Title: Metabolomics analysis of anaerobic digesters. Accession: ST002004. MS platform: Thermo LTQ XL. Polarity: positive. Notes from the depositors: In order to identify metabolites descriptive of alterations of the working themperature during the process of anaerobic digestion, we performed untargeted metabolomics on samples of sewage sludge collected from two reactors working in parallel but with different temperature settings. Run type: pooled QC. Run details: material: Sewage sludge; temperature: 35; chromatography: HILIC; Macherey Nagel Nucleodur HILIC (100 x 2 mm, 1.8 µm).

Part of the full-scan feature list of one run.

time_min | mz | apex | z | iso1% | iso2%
16.99 | 326.065 | 1.7e4 | - | - | -
17.01 | 218.033 | 2.0e5 | - | - | -
17.01 | 262.981 | 9.9e3 | - | - | -
17.01 | 217.104 | 7.9e3 | - | - | -
17.02 | 326.068 | 1.7e4 | - | - | -
17.02 | 305.157 | 1.0e4 | - | - | -
17.04 | 81.988 | 3.6e4 | - | - | -
17.04 | 138.938 | 9.9e3 | - | - | -
17.04 | 310.092 | 9.7e3 | - | - | -
17.04 | 298.994 | 8.5e3 | - | - | -
17.05 | 98.975 | 1.5e4 | - | - | -
17.05 | 224.185 | 9.2e3 | - | - | -
17.07 | 286.104 | 1.2e4 | - | - | -
17.07 | 256.947 | 9.4e3 | - | - | -
17.08 | 165.109 | 3.3e5 | - | - | -
17.08 | 87.091 | 2.3e4 | - | - | -
17.10 | 112.896 | 1.7e4 | - | - | -
17.10 | 243.287 | 1.5e4 | - | - | -
17.10 | 305.087 | 1.4e4 | - | - | -
17.10 | 288.117 | 1.2e4 | - | - | -
17.10 | 124.087 | 1.1e4 | - | - | -
17.11 | 164.080 | 1.8e4 | - | - | -
17.11 | 208.990 | 1.4e4 | - | - | -
17.11 | 164.095 | 1.3e4 | - | - | -
17.11 | 435.251 | 9.9e3 | - | - | -
17.13 | 286.106 | 1.8e4 | - | - | -
17.13 | 325.073 | 1.5e4 | - | - | -
17.13 | 302.305 | 9.2e3 | - | - | -
17.13 | 406.202 | 7.9e3 | - | - | -
17.14 | 286.120 | 2.4e4 | - | - | -
17.14 | 166.114 | 1.6e4 | - | - | -
17.14 | 200.028 | 1.4e4 | - | - | -
17.14 | 183.061 | 1.1e4 | - | - | -
17.16 | 114.091 | 2.0e4 | - | - | -
17.16 | 104.992 | 2.0e4 | - | - | -
17.16 | 157.974 | 8.8e3 | - | - | -
17.17 | 164.107 | 9.8e4 | - | - | -
17.17 | 164.140 | 1.7e4 | - | - | -
17.17 | 60.045 | 1.2e4 | - | - | -
17.17 | 377.006 | 1.1e4 | - | - | -
